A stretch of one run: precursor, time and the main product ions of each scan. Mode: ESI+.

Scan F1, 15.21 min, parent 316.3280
No.        Ion m/z    I
================================
1          70.0701    21.3
2          88.0790    45.0
3          89.0818    7.7
4          99.1207    4.9
5          102.0926   8.5
6          102.1011   4.6
7          106.0911   100.0
8          107.0931   8.0
9          119.0946   4.6
10         134.1146   4.3
11         166.9857   4.8
12         183.1780   4.6
13         199.0977   4.4
14         211.1167   5.6
15         217.1147   4.4
16         256.1140   6.5
17         272.2904   4.9
18         287.1495   4.8
19         298.3208   13.3
20         298.3381   7.8
21         299.3262   7.2
22         316.3319   46.2

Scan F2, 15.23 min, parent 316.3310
No.        Ion m/z    I
================================
1          70.0707    28.6
2          86.0624    27.4
3          88.0806    86.9
4          90.9812    11.7
5          102.0955   19.3
6          106.0899   47.3
7          107.0931   10.0
8          108.0591   8.8
9          111.0918   6.9
10         123.0896   6.0
11         152.0797   6.0
12         168.9752   6.0
13         205.7755   10.7
14         207.1214   6.7
15         234.1740   7.9
16         239.0976   7.9
17         247.1870   6.4
18         261.1113   8.8
19         274.0923   6.4
20         282.3251   6.4
21         298.3156   12.4
22         316.3329   100.0

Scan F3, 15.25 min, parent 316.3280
No.        Ion m/z    I
================================
1          70.0672    14.1
2          85.1069    12.9
3          88.0808    100.0
4          90.9565    23.8
5          102.0960   12.9
6          106.0895   52.8
7          106.1205   5.1
8          107.0349   4.4
9          107.0828   5.7
10         107.0911   4.6
11         121.9222   4.6
12         138.1420   4.6
13         186.1372   4.9
14         212.1144   4.9
15         213.0828   4.4
16         213.1235   7.4
17         219.1386   5.1
18         237.1124   8.4
19         297.3067   4.6
20         298.3129   6.8
21         298.3282   18.3
22         316.3278   54.2

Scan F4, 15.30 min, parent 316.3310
No.        Ion m/z    I
================================
1          68.0570    6.8
2          70.0678    17.5
3          85.1026    38.5
4          88.0810    100.0
5          89.0823    9.9
6          102.1033   4.9
7          106.0900   78.4
8          107.0924   6.2
9          132.0908   4.9
10         132.1724   5.4
11         145.1152   4.9
12         163.0842   5.4
13         206.0787   9.3
14         221.0297   4.9
15         227.1427   6.2
16         231.1243   5.2
17         237.1307   4.9
18         237.2646   10.7
19         278.1627   5.4
20         298.3194   15.3
21         299.3222   9.1
22         316.3282   64.3

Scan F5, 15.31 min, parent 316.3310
No.        Ion m/z    I
================================
1          57.0755    5.0
2          70.0673    36.0
3          71.0935    6.1
4          81.0739    8.7
5          86.0644    4.7
6          88.0809    100.0
7          91.0539    12.9
8          93.0728    22.4
9          95.0919    8.3
10         106.0468   6.1
11         106.0896   81.5
12         116.9140   4.7
13         121.0585   5.7
14         153.0782   9.0
15         222.0252   7.5
16         226.1498   5.0
17         237.1611   8.9
18         249.1249   4.7
19         278.1528   6.4
20         289.0950   5.0
21         299.3225   12.0
22         316.3322   52.9

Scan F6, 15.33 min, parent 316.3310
No.        Ion m/z    I
================================
1          70.0698    21.8
2          71.0921    7.1
3          85.1089    4.3
4          86.0624    5.7
5          86.9480    4.4
6          88.0796    100.0
7          89.0798    7.6
8          93.0682    7.4
9          97.9616    4.3
10         100.9607   4.9
11         102.0933   56.7
12         103.0547   5.5
13         106.0910   52.7
14         109.0168   5.2
15         126.9647   4.1
16         129.0672   4.3
17         149.0749   4.6
18         172.1119   14.2
19         234.8819   10.9
20         238.1119   4.4
21         298.3123   12.3
22         316.3294   63.7

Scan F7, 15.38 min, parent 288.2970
No.        Ion m/z    I
================================
1          70.0716    28.7
2          71.0730    4.9
3          71.0872    17.6
4          88.0803    100.0
5          94.0630    5.2
6          98.9609    8.7
7          102.0972   19.7
8          106.0906   87.7
9          124.0921   4.5
10         132.9836   6.0
11         134.9888   4.5
12         158.1566   9.3
13         179.0010   6.3
14         179.0174   11.5
15         205.0236   6.1
16         205.1135   6.3
17         207.0047   6.8
18         222.9454   20.1
19         248.9961   13.7
20         250.9749   29.7
21         270.2792   5.5
22         288.2965   72.5

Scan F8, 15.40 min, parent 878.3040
No.        Ion m/z    I
================================
1          147.0699   10.1
2          149.0490   11.9
3          221.0879   13.7
4          223.0571   13.2
5          281.0620   31.7
6          282.0671   8.8
7          283.0536   12.6
8          341.0207   35.7
9          342.0227   8.2
10         355.0812   34.6
11         363.3122   8.7
12         433.0970   9.5
13         467.1151   16.6
14         468.1138   8.4
15         541.1331   100.0
16         542.1350   21.5
17         543.1296   38.2
18         544.1244   7.8
19         617.1497   8.3
20         816.2110   13.0
21         817.1704   8.8
22         818.1800   14.4

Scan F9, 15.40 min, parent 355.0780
No.        Ion m/z    I
================================
1          73.0499    88.8
2          74.0549    9.5
3          74.1028    14.8
4          75.0348    5.5
5          83.0933    5.5
6          88.0268    13.5
7          102.0941   8.9
8          116.0571   35.4
9          116.0818   14.3
10         172.1050   6.5
11         222.9439   12.7
12         223.9374   8.0
13         250.9755   87.9
14         251.9700   14.1
15         252.9570   32.2
16         253.0030   15.3
17         253.7736   5.7
18         256.9209   6.7
19         267.0065   100.0
20         268.0051   9.5
21         268.9874   19.0
22         326.9845   11.8

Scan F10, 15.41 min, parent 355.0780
No.        Ion m/z    I
================================
1          61.0118    9.6
2          73.0510    100.0
3          75.0511    7.3
4          81.0723    7.5
5          88.0233    26.8
6          111.0836   8.6
7          116.0579   27.2
8          131.0865   7.7
9          182.1140   8.8
10         207.9987   11.1
11         222.9462   37.5
12         250.9740   81.6
13         251.9656   13.1
14         252.9464   12.0
15         252.9586   14.3
16         252.9702   14.0
17         267.0086   86.5
18         268.0078   30.4
19         268.9857   21.6
20         269.0063   19.5
21         280.2578   13.7
22         285.9940   15.6

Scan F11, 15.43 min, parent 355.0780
No.        Ion m/z    I
================================
1          73.0509    100.0
2          74.0431    6.8
3          88.0293    7.0
4          88.0803    7.5
5          95.0918    11.6
6          116.0579   41.7
7          145.0705   7.5
8          169.0014   6.5
9          223.9322   8.0
10         223.9460   8.5
11         250.9716   35.4
12         251.9778   7.0
13         251.9884   11.6
14         252.9531   29.7
15         252.9777   15.9
16         253.9565   17.4
17         256.9296   7.2
18         267.0074   96.9
19         268.0016   37.9
20         268.9855   23.7
21         269.0057   18.6
22         312.2886   8.9

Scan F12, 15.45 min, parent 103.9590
No.        Ion m/z    I
================================
1          60.9626    14.0
2          65.0412    45.2
3          67.0571    14.6
4          77.0428    37.6
5          80.0518    21.0
6          92.0513    52.9
7          93.0594    100.0
